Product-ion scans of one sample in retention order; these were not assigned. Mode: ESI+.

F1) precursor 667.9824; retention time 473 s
337.1034;100|117.0891;98|667.9831;80|
175.1323;75|325.1981;57|386.8175;57|
323.0636;56|119.9715;54|157.1034;54|
234.1808;54|244.1650;54|331.2081;54|
622.4399;51|201.0478;48|325.2690;44|
404.2635;44|382.8519;43|116.0759;41|
187.9387;41|650.5049;41|665.3925;41|
186.1087;39|302.2026;39|494.9926;39|
371.2366;38|447.2873;38|665.4695;36|
665.5598;36|213.0585;34|256.1194;34|
391.8197;33|442.2473;33|523.2816;33

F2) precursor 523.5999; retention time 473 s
523.5982;100|164.9263;7|342.7815;6|
445.7111;6|520.9440;6|348.9036;5|
270.3127;5|280.0171;5|411.0261;5|
81.0292;4|101.0678;4|337.1089;4|
457.2639;4|477.8058;4|136.0129;4|
323.3211;4|483.3496;4|494.2285;4|
451.5123;4|99.0773;3|390.9242;3|
417.9601;3|438.1248;3|203.0763;3|
503.1664;3|521.5901;3|520.5815;3

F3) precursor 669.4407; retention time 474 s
283.2649;100|175.1329;85|242.8728;83|
553.3488;76|667.9349;73|121.0133;68|
155.0222;66|568.9648;63|389.3407;61|
596.5455;61|311.2870;59|430.9556;59|
646.6581;59|667.6337;59|171.0045;56|
173.0798;56|137.0036;54|244.1646;54|
442.9659;54|651.6331;49|619.3950;46|
81.0314;44|186.1239;41|505.3023;41|
666.9853;41

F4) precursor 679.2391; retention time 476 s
365.1356;100|337.1044;46|366.1377;13|
338.1120;11|175.1343;5|367.1449;5|
160.0622;3|338.0795;3|677.3704;3|
365.4083;3|664.7082;3|365.0260;2|
89.0585;2|189.2052;2|271.2294;2|
365.0690;2

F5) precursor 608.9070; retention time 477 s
608.9102;100|88.0453;69|510.6917;61|
607.2997;53|283.2639;51|400.7592;51|
419.3266;51|157.1180;47|164.9334;47|
367.1544;47|607.3674;47|577.3451;46|
344.7577;44|398.9696;42|459.2588;42|
506.1449;42|316.7030;41|551.3602;39|
606.3795;39|203.1231;37|337.1041;37|
410.2798;37|466.2715;37|494.4204;37|
589.3528;37|213.1272;36|87.0367;34|
202.0752;34|295.1423;34|595.5353;34|
605.3934;34|417.2553;32|515.3101;31

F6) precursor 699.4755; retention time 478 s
699.4827;100|697.0052;21|337.1013;17|
117.0878;16|186.1260;10|697.4998;9|
688.4915;8|503.2710;8|447.2901;7|
597.9753;6|175.1323;6|210.8804;6|
503.1596;6|661.4511;6|520.9573;5|
385.2277;5|688.9855;5|83.0771;5|
338.1081;5|360.7451;5|447.2019;5|
452.4704;5|244.1546;5|643.2887;5|
696.9402;5|278.2500;4|295.2829;4|
696.7568;4|138.0594;4|302.2137;4|
338.0891;4|283.2563;4|247.2449;4|
411.7297;4

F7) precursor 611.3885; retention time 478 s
611.3836;100|87.0422;30|608.9307;17|
609.3958;16|609.3506;11|588.3809;10|
201.1163;7|224.1532;7|337.0982;7|
229.1446;6|262.9082;6|359.2136;6|
311.2986;6|528.5780;5|267.1500;5|
609.3083;5|355.0684;5|536.9003;5|
145.0624;5|168.0490;5|184.0677;5|
365.1050;5|258.1559;4|609.2272;4|
149.0553;4|261.1432;4|117.0893;4|
535.9421;4|608.8232;4

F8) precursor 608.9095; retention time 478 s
87.0434;100|608.9086;44|589.3918;25|
476.3051;25|565.8207;24|117.0904;22|
200.1236;21|606.4303;20|200.0992;20|
229.1395;19|145.0819;18|283.2660;18|
242.9075;18|260.8550;16|201.1232;16|
313.3196;16|291.1951;15|228.9105;14|
239.0282;13|287.6839;13|344.7707;13|
565.6782;13|606.5867;13|189.0063;13|
234.1812;13|291.1469;13|308.2930;13|
371.7697;13|605.5510;13

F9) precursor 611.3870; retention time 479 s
611.3864;100|87.0422;21|608.9080;20|
609.4123;14|81.0297;7|258.1625;6|
175.1268;5|588.3845;4|608.6260;4|
229.1427;4|608.4561;4|203.1220;4|
154.0522;3|200.1196;3|593.4786;3|
287.1896;3|513.0449;3|261.1701;3|
284.1613;3|229.1110;3|535.4332;3|
595.4217;3|131.0614;3|232.9175;2|
417.2469;2|198.1285;2|202.0905;2|
163.9055;2|194.1371;2|578.6747;2

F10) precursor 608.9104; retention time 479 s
87.0429;100|608.9066;62|229.1394;26|
203.1292;26|365.1294;19|258.1605;19|
200.1193;17|341.1883;16|605.3936;16|
144.0754;16|393.7834;14|588.8138;13|
605.4341;13|88.0454;12|573.9906;12|
81.0300;12|315.1160;12|100.1028;11|
371.2325;11|175.1322;11|285.1485;11|
588.3878;11

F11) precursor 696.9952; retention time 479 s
697.0007;100|117.0902;58|175.1327;51|
215.1394;38|337.0857;29|695.0226;28|
115.0735;26|168.1411;26|331.2178;21|
365.1377;21|311.2924;20|615.5809;20|
695.2341;20|269.8680;19|487.3550;19|
274.1851;18|545.3765;18|694.4671;18|
338.0919;18|101.0952;17|643.3676;17|
506.3343;16|682.2515;16|233.1746;16|
523.5266;16|633.6358;16|96.8988;15

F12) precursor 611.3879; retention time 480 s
611.3892;100|87.0422;20|609.4085;19|
608.9131;13|81.0299;6|229.1424;5|
200.1234;5|588.3794;4|573.3610;4|
145.0838;3|184.8901;3|338.1036;3|
609.3253;3|590.9765;2|99.0458;2|
609.8159;2|477.1055;2|173.1015;2|
609.7728;2|286.8526;2|427.3302;2|
469.2404;2|577.1824;2|226.1255;2|
318.2821;2|591.8652;2|608.2766;2|
199.9200;2|359.1953;2|562.9863;2|
608.4798;2

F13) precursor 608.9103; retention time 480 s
87.0432;100|608.9165;48|606.4390;33|
88.0459;19|164.9286;17|203.1264;16|
337.2182;15|605.5291;15|606.7183;14|
303.8322;13|258.1664;13|345.2274;13|
200.1205;11|319.2074;11|607.3818;11|
342.2036;10|588.3741;10|605.4682;10|
604.8218;10|137.0167;9|233.1706;9|
545.3689;9

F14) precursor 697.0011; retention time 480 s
696.9963;100|117.0886;71|175.1382;61|
273.1796;44|337.1101;39|186.1222;28|
689.0002;27|311.3015;19|693.4752;19|
448.3008;16|327.2147;16|157.1201;15|
215.1428;15|398.2759;15|695.4357;15|
315.1673;14|688.4249;14|331.2163;13|
204.1559;13|255.1248;13|619.4138;12|
360.7557;12|479.1057;12

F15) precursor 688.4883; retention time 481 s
117.0895;100|175.1317;48|186.1247;48|
233.1710;29|215.1447;27|244.1640;24|
101.0941;20|679.4695;15|255.1519;14|
685.4377;14|447.2831;13|273.1858;12|
291.2143;12|365.1366;12|216.1525;11|
337.0993;11|99.0825;11|313.2021;11|
76.0760;10|686.4949;10|331.2383;10|
262.7071;9|293.2209;8|407.2947;8|
685.3522;8|210.1768;7|264.8604;7|
503.3060;7|686.5483;7|686.6231;7|
659.6395;7|245.1665;7

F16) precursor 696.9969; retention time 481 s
697.0032;100|273.1893;77|175.1323;65|
233.1771;60|186.1292;58|117.0902;57|
337.1031;53|176.1342;46|689.9805;43|
688.9833;36|392.0297;35|191.1323;32|
569.2238;31|694.8947;31|447.2907;28|
621.7709;28|313.2082;26|302.6823;25|
397.1906;23|688.4900;23|287.1469;22|
328.7499;22|329.2531;22|611.3823;22|
255.1546;21|271.1493;21|494.7362;20|
531.0009;20|562.9307;20|670.4528;20

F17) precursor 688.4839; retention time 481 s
117.0887;100|215.1471;55|175.1333;53|
186.1227;46|233.1711;30|244.1669;28|
291.2198;18|686.4420;18|273.1828;15|
270.7089;14|686.5039;14|337.1089;12|
99.0798;11|331.2106;11|157.1062;10|
302.2103;9|101.0938;9|245.1638;9|
157.1217;8|372.2486;8|349.2563;8|
302.7155;8|118.0968;7|176.1374;7|
339.2565;7|389.2528;7|521.8560;7|
523.3804;7|204.1270;7

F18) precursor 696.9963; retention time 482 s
117.0903;100|696.9973;66|688.4902;62|
233.1755;47|215.1467;36|157.0880;30|
563.3730;29|186.1233;28|365.1404;27|
602.1694;27|175.1300;26|244.1689;26|
611.3871;26|244.1475;24|337.1019;24|
302.1353;21|302.7151;21|153.0618;19|
337.0497;19|678.3388;19|176.1327;18|
312.2951;18|331.2218;18|633.8819;18|
99.0439;18|446.2903;17|694.5189;17|
485.3426;16|693.4197;16|87.0430;16|
325.2688;16

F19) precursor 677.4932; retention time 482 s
365.1364;100|337.1050;63|175.1318;18|
117.0896;17|366.1362;16|338.1086;9|
233.1759;9|204.1539;9|291.2180;8|
365.0817;5|101.0961;5|115.0757;4|
176.1349;3|262.1944;3|320.2339;3|
263.2047;3|146.1176;3|337.0381;3|
639.4937;3|309.2204;2|639.0461;2|
367.1411;2|379.2726;2|173.1637;2|
661.8013;2|312.8707;2|313.2665;2|
408.3145;2

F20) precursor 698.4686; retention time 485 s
698.4711;100|337.1066;82|175.1331;64|
117.0878;49|215.1407;46|688.4825;42|
302.7079;35|244.1590;34|696.6730;34|
389.2512;29|302.2044;28|338.1105;27|
373.1949;27|311.2933;26|617.4470;26|
228.0457;25|186.1030;23|617.0140;23|
186.1243;22|655.3645;21|185.1091;20|
360.2155;20|657.5290;20|695.5142;20|
108.0839;19|366.1378;18|528.2544;18|
672.9957;18|695.9685;18

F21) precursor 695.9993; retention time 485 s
175.1336;100|692.4211;78|117.0885;68|
692.7900;67|87.0433;62|286.8362;57|
309.2290;51|273.1675;48|155.0994;46|
100.9066;45|390.2652;43|337.0779;42|
244.1632;41|465.1710;41|164.9269;39|
485.3323;38|490.7865;38|429.4020;35|
618.3960;35|282.2891;32|302.2103;32|
385.3678;32|450.8013;32|553.3692;32|
115.9585;30|157.1243;30|203.0472;30|
389.2407;29

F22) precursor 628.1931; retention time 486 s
371.1055;100|223.0636;66|446.1208;33|
356.0686;31|225.0398;31|355.0644;27|
372.0995;26|445.1277;22|285.0060;21|
299.0618;19|373.0886;17|87.0433;17|
281.0494;15|359.0207;12|361.0310;12|
266.9979;9|356.0332;9|447.1155;9|
313.1982;9|338.1058;9|203.1273;8|
356.9841;8|297.0623;8|297.0924;8|
418.2683;8|371.3838;7|358.2164;7|
300.0520;7|108.0860;6|287.0018;6|
320.2068;6|357.0748;6|420.1646;6|
423.7816;6|117.0905;6|603.0731;6

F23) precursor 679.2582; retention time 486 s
365.1369;100|337.1046;62|366.1412;16|
365.0882;8|175.1308;8|337.0646;8|
338.1068;8|367.1392;6|117.0883;5|
233.1744;5|677.4100;5|115.0751;4|
262.1910;3|184.8899;3|144.0759;3|
164.9301;2|262.1414;2|336.1236;2|
365.0524;2|395.2662;2|285.2484;2|
88.0516;2|204.1541;2

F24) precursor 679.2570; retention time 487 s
365.1356;100|337.1057;49|366.1411;25|
338.1054;9|677.4064;6|367.1381;4|
115.0766;3|275.2496;3|117.0921;3|
211.2197;2

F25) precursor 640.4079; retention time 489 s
640.4100;100|87.0423;20|637.9267;16|
638.4402;13|229.1425;7|337.1040;6|
338.1078;5|81.0291;5|283.2637;5|
117.0875;5|258.1622;4|200.1204;4|
203.1284;3|146.0892;3|287.1765;3|
113.1323;3|215.1387;3|605.9285;3|
617.1841;3|284.1983;3|584.6368;3|
255.1556;3|326.1157;2|85.1000;2|
632.5766;2|533.3304;2|637.8787;2

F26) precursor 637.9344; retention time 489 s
87.0416;100|637.9331;86|287.6859;20|
635.9435;18|200.1211;18|287.1857;16|
203.1262;15|533.3358;15|145.0834;12|
229.1389;11|635.4664;11|312.2968;10|
617.3964;9|591.3630;9|258.1576;9|
176.7933;9|284.2671;9|235.1614;9|
229.0605;8|102.0659;8|261.1770;8|
171.0991;8|229.0943;8|262.1527;8|
284.7141;8|414.2083;8|613.3416;8

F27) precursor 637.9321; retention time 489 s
87.0428;100|637.9316;98|203.1325;40|
200.1212;39|81.0284;34|287.6911;28|
229.1428;23|635.4663;22|145.0847;21|
636.1481;20|233.1773;20|88.0444;19|
399.2339;16|534.3359;16|311.2951;15|
632.5191;14|200.0669;14|287.1906;13|
635.1678;13|635.4273;13|241.1038;13|
397.3313;13|451.2924;13|508.7656;13|
635.9622;13

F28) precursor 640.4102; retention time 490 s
640.4098;100|87.0426;20|637.9309;15|
638.4373;11|229.1424;8|200.1239;7|
258.1700;4|337.1015;4|81.0306;3|
617.3976;3|203.1274;3|338.1062;2|
346.2401;2|591.3745;2|390.7647;2|
145.0781;2|166.1275;2|383.4328;2|
631.4032;2|638.8604;2|272.8807;2|
617.8773;2|140.0861;2|325.1312;2|
539.2838;2|363.9410;2

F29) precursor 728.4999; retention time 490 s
728.4996;100|726.0216;25|117.0901;14|
726.5186;9|186.1209;7|175.1307;6|
725.6016;6|724.6011;5|718.0181;5|
81.0313;5|234.1824;4|292.2212;3|
365.1139;3|685.4308;3|717.5098;3|
302.2268;2|389.7824;2|724.8200;2|
726.4689;2|273.1868;2|302.2007;2|
338.1062;2|346.7804;2|641.4041;2|
215.1069;2|215.1288;2|90.0602;2|
686.4392;2|717.9510;2|663.4437;2

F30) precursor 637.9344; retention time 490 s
637.9359;100|87.0433;87|203.1230;37|
258.1625;23|229.1449;23|81.0287;18|
325.1502;17|519.8475;16|631.4052;15|
203.0920;14|319.2281;12|203.0770;11|
617.4318;11|634.8756;11|515.3345;11|
632.5729;11|267.1641;10|325.1990;10|
244.0964;10|343.2079;10|365.1280;10|
617.9185;9|635.9502;9|89.0584;8|
327.1757;8|635.4703;8

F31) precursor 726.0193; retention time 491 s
723.6041;100|117.0890;60|726.0148;57|
175.1312;55|233.1730;24|302.2035;17|
409.1205;16|641.4339;14|273.1806;14|
719.3888;13|215.1489;13|313.8433;13|
337.0973;13|724.4932;13|287.1803;12|
338.1217;11|640.8991;11|723.4919;11|
115.0735;11|157.1049;11|331.2212;11|
365.1364;11|506.3374;11|360.2466;10|
528.8355;10|81.0268;10|218.0431;10

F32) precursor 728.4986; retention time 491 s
728.4988;100|726.0235;22|726.5207;15|
117.0904;9|175.1277;6|81.0305;4|
724.6161;4|233.1788;4|215.1532;3|
725.4803;3|337.1130;2|203.1346;2|
273.1861;2|291.2158;2|685.4294;2|
87.0421;2|331.2276;2|244.1651;2|
338.1199;2|447.2768;2|310.2141;2|
679.4677;2|718.0201;2|725.1574;2|
725.6141;2|365.1489;2|443.2484;2|
355.1049;1|389.2466;1|390.2579;1|
709.7443;1|714.8118;1

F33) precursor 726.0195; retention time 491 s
726.0268;100|175.1336;73|117.0891;73|
723.5961;60|244.1632;41|233.1776;35|
337.1046;32|302.2075;24|724.0391;22|
443.2576;20|303.2240;16|197.1144;16|
389.2589;15|717.5013;14|367.8637;14|
723.2790;14|724.1298;14|75.0451;13|
157.1007;13|313.1927;13|331.2188;13|
679.4489;13|703.2857;13|718.4687;13|
118.0911;13|300.2323;13

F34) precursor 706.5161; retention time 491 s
365.1362;100|117.0901;43|366.1369;37|
175.1330;30|703.6369;24|233.1766;18|
365.0929;13|706.5168;11|176.1322;7|
146.1113;7|608.5667;6|166.0976;5|
381.1302;5|407.3022;5|543.3393;5|
99.0707;5|247.1102;5|147.0885;5|
165.0138;5|262.2001;5|447.0618;5|
224.9321;5|261.1319;4|337.1029;4|
179.1457;4|259.1777;4|337.0641;4|
82.9447;4|291.1910;4|406.7500;4|
327.2678;4|397.1719;4|195.1447;4|
367.1383;4|640.9225;4|704.6488;4

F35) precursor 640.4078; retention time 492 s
640.4100;100|87.0421;26|637.9218;24|
638.4360;12|81.0276;8|638.5910;7|
316.2038;7|118.0948;7|200.1166;7|
196.8391;5|203.1260;5|475.2947;5|
349.2638;5|636.8221;5|337.1007;4|
638.6451;4|243.1419;4|164.9236;4|
338.1087;4|229.1389;4|487.3082;4|
638.6853;4|284.2770;4|359.2073;4|
317.2075;3|638.3948;3|319.2040;3|
474.9317;3|314.2043;3|331.2853;3|
389.2331;3|577.2379;3

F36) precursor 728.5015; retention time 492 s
728.5001;100|726.5223;14|726.0225;13|
117.0910;7|175.1312;6|215.1448;4|
81.0293;3|337.1045;3|717.5043;3|
725.5311;3|273.1869;3|685.4241;2|
244.1733;2|725.0101;2|725.8333;2|
302.2108;2|718.0106;2|200.1189;2|
186.1233;2|233.1690;1|101.0956;1|
687.4308;1|291.2162;1|725.6393;1|
171.1025;1|418.2970;1|331.2205;1|
724.6221;1|726.8430;1

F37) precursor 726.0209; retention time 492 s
726.0163;100|117.0884;79|723.5918;66|
175.1361;60|723.5370;49|337.1050;44|
717.5042;33|215.1413;32|563.3698;29|
487.3214;29|563.3978;29|331.2138;28|
340.2488;28|409.2699;25|561.3455;23|
389.2649;22|81.0303;21|366.1471;20|
579.7646;20|616.1085;20|233.1683;19

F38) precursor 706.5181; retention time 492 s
365.1346;100|175.1312;59|703.6320;41|
366.1383;26|233.1739;26|117.0904;24|
704.6393;16|146.1101;13|118.0944;9|
204.1529;7|87.0425;6|234.1482;5|
261.1321;5|363.2278;5|263.2021;5|
320.9402;5|477.4171;5|131.0286;5|
338.1111;4|244.0804;4|284.9805;4|
384.3217;4|704.6905;4|101.0940;4|
232.1334;4|595.2824;4|649.3060;4|
704.4750;4|234.1723;4|284.2575;4|
349.2579;4|337.1043;4|367.1151;4|
518.9808;4|651.0012;4|262.1954;3

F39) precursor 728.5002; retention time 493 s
728.4998;100|726.5299;13|726.0155;11|
117.0887;8|175.1326;5|244.1641;3|
186.1230;3|302.2117;3|87.0454;3|
726.6187;3|215.1414;3|337.1047;2|
233.1746;2|291.2173;2|447.8152;2|
717.5211;2|115.0743;2|244.1178;2|
718.4894;2|273.1862;2|279.1996;2|
307.1084;2|331.2157;2|365.1282;2|
176.1322;1|371.2402;1|719.4882;1|
717.4670;1|621.4081;1|678.8630;1

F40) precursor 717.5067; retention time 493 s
117.0893;100|186.1243;70|215.1452;52|
233.1800;48|175.1325;39|115.0737;37|
244.1653;28|273.1803;27|158.1289;22|
291.2188;21|331.2336;14|135.0940;13|
715.1201;13|184.0730;12|234.1718;12|
206.1350;11|360.2584;11|365.1227;11|
81.0303;11|216.1497;11|247.8211;11|
181.7794;11|349.2567;10|532.2570;9|
357.7776;9|79.0511;9|282.2917;9|
697.1849;9|195.1535;8|435.4055;8|
302.7116;8|553.1342;8|603.4125;8

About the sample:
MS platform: maXis
Run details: run type: blank
Study: Danone fermentation study
Tags: fecal, fermentation, fermented foods
MassIVE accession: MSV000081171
